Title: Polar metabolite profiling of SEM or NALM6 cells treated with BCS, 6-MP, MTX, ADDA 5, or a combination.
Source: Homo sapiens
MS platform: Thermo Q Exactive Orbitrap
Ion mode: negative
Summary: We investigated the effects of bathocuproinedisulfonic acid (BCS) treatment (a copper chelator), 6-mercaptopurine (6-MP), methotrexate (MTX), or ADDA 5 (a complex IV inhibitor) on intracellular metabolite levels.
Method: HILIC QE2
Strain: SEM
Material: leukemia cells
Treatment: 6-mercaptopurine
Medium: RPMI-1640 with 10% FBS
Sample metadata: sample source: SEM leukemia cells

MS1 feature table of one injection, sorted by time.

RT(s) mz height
487 291.083 3.1e5
487 365.054 3.0e5
487 275.013 3.0e5
487 153.021 2.9e5
487 276.041 2.8e5
487 455.040 2.8e5
487 379.033 2.5e5
487 328.068 2.4e5
487 247.063 2.4e5
487 277.057 2.3e5
487 403.556 2.0e5
487 397.008 1.9e5
487 379.068 1.9e5
487 157.124 1.8e5
487 185.970 1.8e5
487 275.002 1.7e5
487 319.067 1.7e5
488 364.991 6.9e5
488 446.991 4.8e5
489 327.057 2.5e6
489 306.052 1.7e6
489 369.013 1.3e6
489 341.975 1.2e6
489 355.052 1.1e6
489 277.037 1.0e6
489 327.047 9.7e5
489 182.010 9.3e5
489 181.993 8.7e5
489 153.068 6.2e5
489 201.042 6.1e5
489 119.036 5.1e5
489 287.052 5.0e5
489 229.987 4.7e5
489 172.026 4.2e5
489 353.053 4.2e5
489 229.977 4.2e5
489 402.991 4.1e5
489 175.026 3.8e5
489 127.005 3.6e5
489 255.062 3.6e5
489 143.000 3.5e5
489 218.031 3.5e5
489 167.006 3.2e5
489 111.021 3.1e5
489 350.976 3.0e5
489 213.982 2.9e5
489 122.992 2.6e5
489 189.053 2.6e5
489 401.056 2.4e5
489 159.031 2.2e5
489 166.016 2.2e5
489 233.031 2.1e5
489 185.987 2.0e5
489 515.035 1.9e5
489 238.979 1.7e5
489 341.018 1.6e5
490 336.061 5.1e5
490 101.025 2.5e6
490 111.010 1.9e6
490 206.031 1.7e6
490 99.009 1.5e6
490 209.031 1.4e6
490 162.042 9.2e5
490 145.015 8.5e5
490 115.005 6.4e5
490 118.016 5.7e5
490 161.010 4.5e5
490 110.026 4.0e5
490 177.041 2.6e5
490 157.063 2.1e5
491 373.070 1.5e6
491 365.084 6.5e5
491 349.039 5.7e5
491 367.069 5.1e5
491 372.074 4.0e5
491 291.072 3.0e5
491 353.009 3.0e5
491 246.062 2.8e5
491 393.079 2.7e5
491 345.075 2.1e5
491 292.067 2.1e5
491 321.047 2.0e5
491 349.014 1.8e5
492 337.058 2.8e6
492 202.056 7.9e5
492 195.052 6.0e5
492 128.037 4.5e5
492 279.053 4.5e5
492 160.993 3.9e5
492 245.044 3.9e5
492 309.063 3.5e5
492 166.045 2.6e5
492 320.999 2.5e5
492 219.051 1.9e5
492 316.991 1.8e5
497 165.097 1.9e5
499 101.025 2.6e6
499 94.981 2.0e6
499 105.020 1.6e6
499 80.965 1.2e6
499 329.073 9.2e5
499 136.041 7.7e5
499 341.975 4.1e5
499 102.020 3.3e5
499 100.040 3.3e5
499 110.026 3.2e5
499 98.025 3.1e5
499 81.046 3.0e5
499 148.035 2.5e5
499 72.993 2.2e5
499 139.024 1.8e5
499 250.985 1.6e5
500 380.986 1.7e5
500 263.058 2.4e6
500 341.018 2.1e6
500 316.991 1.9e6
500 89.024 1.9e6
500 313.023 1.6e6
500 117.021 1.6e6
500 349.039 1.5e6
500 291.083 1.3e6
500 366.996 1.2e6
500 355.052 9.6e5
500 255.233 8.6e5
500 291.072 8.3e5
500 323.008 8.0e5
500 459.045 7.6e5
500 335.017 7.0e5
500 320.063 6.3e5
500 487.040 6.2e5
500 321.045 6.1e5
500 83.014 6.0e5
500 106.997 5.5e5
500 295.013 5.0e5
500 168.013 5.0e5
500 189.041 4.8e5
500 292.067 4.7e5
500 418.996 3.9e5
500 247.046 3.9e5
500 343.034 3.6e5
500 229.977 3.4e5
500 302.052 3.2e5
500 73.029 3.1e5
500 305.052 3.1e5
500 273.073 3.1e5
500 318.083 3.1e5
500 396.971 3.0e5
500 353.018 3.0e5
500 664.118 2.9e5
500 351.002 2.5e5
500 325.023 2.4e5
500 245.030 2.4e5
500 351.055 2.4e5
500 426.937 2.3e5
500 199.171 2.1e5
500 356.110 2.1e5
500 376.050 2.0e5
500 479.085 2.0e5
500 273.062 2.0e5
500 242.177 2.0e5
500 352.058 1.9e5
500 310.057 1.9e5
500 189.053 1.9e5
500 293.176 1.8e5
500 337.088 1.8e5
500 342.979 1.8e5
500 319.078 1.8e5
500 291.008 1.8e5
500 338.973 1.7e5
503 138.987 6.7e5
503 229.987 3.1e5
503 350.975 2.6e5
503 335.072 2.1e5
505 146.019 1.0e6
505 115.005 7.4e5
506 281.051 1.8e6
506 327.057 1.0e6
506 228.994 6.1e5
506 355.052 5.2e5
506 382.965 4.1e5
506 293.051 3.6e5
506 274.057 2.4e5
506 275.002 2.2e5
506 248.078 2.2e5
506 267.008 2.1e5
506 315.034 1.9e5
509 226.997 1.7e6
509 396.960 1.2e6
509 291.083 1.1e6
509 357.058 8.1e5
509 348.057 8.1e5
509 321.046 7.2e5
509 263.041 6.8e5
509 259.046 3.7e5
509 341.975 3.2e5
509 352.069 2.2e5
509 461.105 2.2e5
509 428.095 2.1e5
509 310.998 1.9e5
509 226.013 4.5e5
